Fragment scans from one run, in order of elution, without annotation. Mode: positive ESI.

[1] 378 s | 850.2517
223.063 3
267.000 3
281.051 8
297.082 3
341.018 8
355.070 33
371.099 26
429.087 15
445.120 17
503.105 6
519.137 5
790.496 3
815.212 12
850.249 100

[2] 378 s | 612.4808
223.094 12
225.109 9
251.092 23
269.104 39
287.117 8
297.088 3
355.074 4
357.073 4
477.395 11
521.376 13
539.394 58
556.284 4
577.464 4
612.483 100

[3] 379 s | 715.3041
59.064 26
160.117 8
184.072 100
400.127 27
415.029 27
420.241 27
578.120 16
608.140 83
698.469 53

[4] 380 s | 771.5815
579.518 2
579.540 4
580.533 41
581.543 27
582.544 100
754.557 17
771.578 31

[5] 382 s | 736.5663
264.265 1
294.279 1
346.012 1
469.804 2
516.511 6
534.520 7
611.250 1
666.434 1
696.455 1
696.469 1
707.024 6
707.530 2
734.214 1
736.559 100

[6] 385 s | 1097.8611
556.505 5
680.493 13
739.568 100
740.572 10
1097.860 64

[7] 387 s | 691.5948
88.113 6
301.142 30
413.265 100
691.596 50

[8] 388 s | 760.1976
207.032 2
223.064 5
266.999 6
281.050 9
297.083 3
341.017 11
355.070 41
371.101 47
373.080 2
429.089 16
445.119 18
447.100 1
503.108 1
760.200 100

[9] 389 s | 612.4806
183.136 13
223.093 5
251.087 11
269.100 11
281.050 6
465.398 7
500.236 12
521.378 5
539.392 27
549.455 29
556.307 9
577.455 5
595.482 8
612.480 100

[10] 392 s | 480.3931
88.113 44
89.116 19
128.033 2
149.021 3
165.091 2
167.993 11
207.033 2
210.114 9
372.963 5
462.239 3
462.264 4
462.399 3
463.396 3
480.396 100

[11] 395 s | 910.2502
281.052 30
341.018 26
355.070 100
371.103 42
415.036 14
429.088 87
445.117 17
474.999 15
503.103 18
563.073 17
637.079 14
637.102 29
875.148 22
875.184 72

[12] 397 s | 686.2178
149.023 56
167.032 14
205.087 14
266.997 18
279.158 41
281.048 42
341.018 33
355.069 93
371.098 67
391.284 100
415.047 12
429.085 35
445.124 12
579.108 18

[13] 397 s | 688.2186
280.168 39
281.051 53
282.052 35
341.015 35
355.065 95
356.067 66
357.064 95
371.103 64
373.100 100
400.977 32
429.094 35
430.092 44
431.095 62
503.114 37

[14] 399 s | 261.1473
88.114 59
98.976 100
140.000 50
141.004 13
159.037 27
160.000 100
226.179 63
261.148 51

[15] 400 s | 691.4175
301.142 30
413.264 100
691.416 21

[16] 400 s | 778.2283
223.066 4
267.001 4
281.052 5
341.019 12
355.068 21
371.101 25
373.094 3
429.087 11
445.120 21
503.101 4
505.099 3
519.133 3
593.561 3
778.229 100

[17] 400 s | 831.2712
59.066 9
88.113 31
89.070 12
227.127 10
483.380 14
730.437 17
831.273 100

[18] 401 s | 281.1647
122.033 7
123.034 6
149.023 53
150.027 89
151.028 100
205.086 4
206.087 3
206.095 9
207.090 27
248.982 5
281.164 27

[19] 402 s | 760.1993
207.032 4
223.063 12
266.998 13
281.051 16
297.082 6
341.017 22
355.070 72
371.101 89
373.080 3
429.088 36
445.119 39
447.098 3
760.199 100

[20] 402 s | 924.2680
223.063 12
266.998 13
281.051 28
297.082 12
341.017 31
355.069 71
371.100 91
429.087 80
445.118 72
503.106 20
519.137 19
651.142 8
889.230 57
924.266 100

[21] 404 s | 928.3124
355.070 45
356.070 38
357.069 68
358.069 27
371.101 45
372.102 40
373.100 69
374.099 27
429.088 28
430.088 31
431.087 61
432.087 30
447.118 47
893.229 100

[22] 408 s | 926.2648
355.070 15
356.071 8
357.068 10
371.101 15
372.100 9
373.100 10
429.088 12
430.090 7
431.086 11
445.120 8
446.120 5
447.119 8
891.232 18
926.269 100

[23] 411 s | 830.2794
88.112 15
227.127 3
381.217 2
399.242 3
415.229 3
431.085 2
467.370 4
483.367 9
559.411 2
637.473 2
653.479 3
743.425 3
743.470 10
830.270 100

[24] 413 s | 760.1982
207.033 2
223.064 5
266.998 4
281.050 9
297.082 3
341.018 3
355.069 28
371.100 35
373.081 1
429.088 9
445.119 5
447.100 1
653.122 1
760.198 100

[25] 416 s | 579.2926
301.140 100
579.292 17

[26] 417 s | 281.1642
121.027 4
122.031 3
123.036 4
149.023 60
150.027 86
151.028 100
205.092 5
206.091 13
207.091 20
248.991 3
281.164 33

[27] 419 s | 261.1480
88.110 7
98.975 100
99.015 5
99.979 35
140.002 21
140.980 12
141.003 60
158.997 33
159.994 23
160.034 10
201.018 7
201.064 26
226.114 4

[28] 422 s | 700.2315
237.078 7
267.000 8
281.051 15
341.019 13
355.068 62
371.101 7
429.085 32
445.118 14
503.109 11
519.135 21
580.534 17
593.160 18
602.514 21
700.231 100

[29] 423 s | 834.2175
207.032 1
223.063 3
266.998 3
281.049 8
297.082 2
341.017 9
355.069 26
371.100 31
429.087 14
445.118 20
447.097 1
503.107 2
519.138 2
834.217 100

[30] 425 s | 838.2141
355.076 4
356.068 3
357.074 5
372.095 6
373.097 10
374.096 5
375.104 4
431.084 3
446.129 3
448.113 3
449.122 5
559.549 4
574.511 5
838.210 100

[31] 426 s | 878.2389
59.061 4
59.067 2
325.171 1
357.070 2
471.094 3
534.508 1
574.520 8
785.109 1
801.192 7
818.374 3
878.241 100

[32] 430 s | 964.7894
413.263 19
574.514 100
964.785 58

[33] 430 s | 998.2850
223.062 6
266.998 7
281.050 21
297.082 6
341.017 19
355.068 44
371.100 60
415.036 5
429.087 48
445.118 50
503.106 33
519.137 13
963.248 45
998.283 100

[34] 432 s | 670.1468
147.065 5
221.083 5
281.047 8
281.064 4
326.972 7
355.076 10
415.035 18
429.082 5
460.953 8
474.991 6
549.024 10
637.092 27
653.123 20
670.151 100

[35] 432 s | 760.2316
184.076 3
267.004 4
281.052 11
297.085 3
341.021 8
355.071 37
357.071 3
371.099 27
429.089 11
445.116 10
503.102 3
574.517 5
579.111 2
760.223 100

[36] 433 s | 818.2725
147.065 2
267.005 1
281.050 16
326.965 2
341.013 8
355.073 16
371.103 17
415.039 6
429.088 17
445.117 10
503.107 19
519.152 1
741.193 15
818.279 100

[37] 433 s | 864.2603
237.081 6
281.049 6
297.080 3
341.024 6
355.073 32
371.102 19
429.092 11
445.123 12
503.109 3
519.143 4
577.119 2
815.215 12
829.212 2
864.263 100

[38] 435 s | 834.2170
207.033 2
223.064 6
266.999 6
281.052 13
297.083 4
341.018 15
355.070 39
371.101 50
429.089 24
445.120 34
447.099 3
503.105 4
519.136 5
834.217 100

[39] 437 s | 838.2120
355.069 5
356.071 5
357.068 10
358.068 4
371.101 6
372.101 6
373.099 12
374.099 5
375.097 4
431.086 5
447.118 8
448.117 4
449.115 5
838.216 100

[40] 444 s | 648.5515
167.107 10
185.115 2
194.115 8
213.109 3
222.914 2
227.191 3
294.209 3
294.218 5
437.397 18
437.421 3
465.387 7
546.492 3
564.511 18
648.552 100

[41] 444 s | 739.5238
363.173 5
413.265 4
475.306 4
543.172 10
556.508 50
568.207 5
579.532 57
579.565 6
580.537 5
581.541 7
586.216 16
586.243 5
587.215 4
680.499 100

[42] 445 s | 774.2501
221.083 2
223.061 2
266.995 4
281.050 7
297.082 4
341.014 8
355.069 28
371.099 30
429.089 11
445.118 20
503.096 1
519.134 4
771.757 1
774.253 100

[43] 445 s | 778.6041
59.063 1
283.260 1
357.067 1
373.098 1
473.328 1
579.534 42
720.551 23
743.596 2
743.627 2
778.602 100

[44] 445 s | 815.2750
59.062 6
372.098 2
490.047 4
782.192 3
798.231 16
815.265 100

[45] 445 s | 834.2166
207.030 1
223.064 2
266.998 3
281.050 6
297.082 2
341.017 4
355.069 21
371.100 22
429.086 8
445.119 10
447.106 1
519.135 1
521.116 1
834.218 100

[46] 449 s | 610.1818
73.048 2
147.065 5
221.084 22
266.999 19
281.051 24
326.965 4
355.069 98
371.100 5
400.984 14
415.035 10
489.054 5
577.124 6
610.181 100

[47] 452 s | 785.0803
146.981 20
455.252 4
579.532 28
580.534 20
601.514 68
602.517 45
725.506 100
726.509 99
783.074 4
785.079 80

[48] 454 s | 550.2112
147.062 8
207.030 40
221.081 91
221.108 4
281.048 20
295.092 13
295.104 24
355.066 10
369.120 41
369.138 14
490.237 12
533.168 25
533.457 6
550.211 100

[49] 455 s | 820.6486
184.072 11
760.500 2
761.432 4
762.592 100
820.647 29

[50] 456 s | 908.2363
223.064 1
266.999 1
281.051 6
297.082 2
341.014 6
355.070 18
371.098 22
415.036 1
429.089 10
445.119 14
503.106 3
519.132 2
521.115 1
908.231 100

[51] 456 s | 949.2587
59.063 4
59.070 3
286.158 6
286.248 1
579.546 6
685.413 4
685.453 4
784.576 31
784.601 5
785.576 48
889.525 10
949.262 100

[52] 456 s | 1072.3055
266.999 5
281.051 15
297.082 4
341.018 14
355.070 40
371.101 46
429.088 34
445.119 39
503.107 21
519.138 9
577.124 7
1021.232 4
1037.267 41
1072.302 100

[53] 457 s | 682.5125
440.206 2
441.209 2
496.267 9
497.271 12
552.330 9
553.333 18
608.390 7
609.395 29
664.450 4
665.457 100

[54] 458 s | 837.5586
175.035 3
175.119 64
342.018 3
355.069 5
357.066 3
371.097 4
372.103 3
373.096 5
431.085 3
446.120 6
447.125 3
686.421 3
779.546 5
837.559 100

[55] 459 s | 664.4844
327.077 2
383.142 4
384.143 5
439.204 10
440.205 18
495.265 31
496.268 64
551.326 20
552.330 73
607.387 14
608.392 100

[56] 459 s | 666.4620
385.147 2
440.199 2
441.199 2
441.226 1
442.210 2
496.260 4
497.272 15
498.271 16
552.336 2
553.336 14
554.335 18
609.398 11
610.398 28
666.460 100

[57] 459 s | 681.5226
439.200 3
440.204 4
495.263 8
496.268 16
551.325 7
552.329 23
607.386 6
608.392 38
663.446 2
664.454 100

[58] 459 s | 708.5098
439.207 2
495.262 11
496.254 1
551.323 12
552.326 1
593.509 1
607.392 17
663.450 36
708.505 100

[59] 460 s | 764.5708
101.108 4
102.129 70
184.073 70
185.076 20
186.077 9
495.262 8
551.325 11
579.530 100
607.387 16
663.450 58

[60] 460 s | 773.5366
111.092 28
184.072 5
492.341 2
579.525 2
601.516 3
663.427 1
685.428 1
686.438 1
725.519 6
737.435 1
762.595 44
763.598 6
773.537 100

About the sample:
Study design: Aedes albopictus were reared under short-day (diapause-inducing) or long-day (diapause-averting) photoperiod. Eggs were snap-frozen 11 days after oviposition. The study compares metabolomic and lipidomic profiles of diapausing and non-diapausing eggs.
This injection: method: QTOF positive mode; material: lipid standards; run type: standard
Study: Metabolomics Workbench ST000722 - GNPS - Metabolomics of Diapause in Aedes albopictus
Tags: Metabolomics Workbench, ST000722, MS analysis
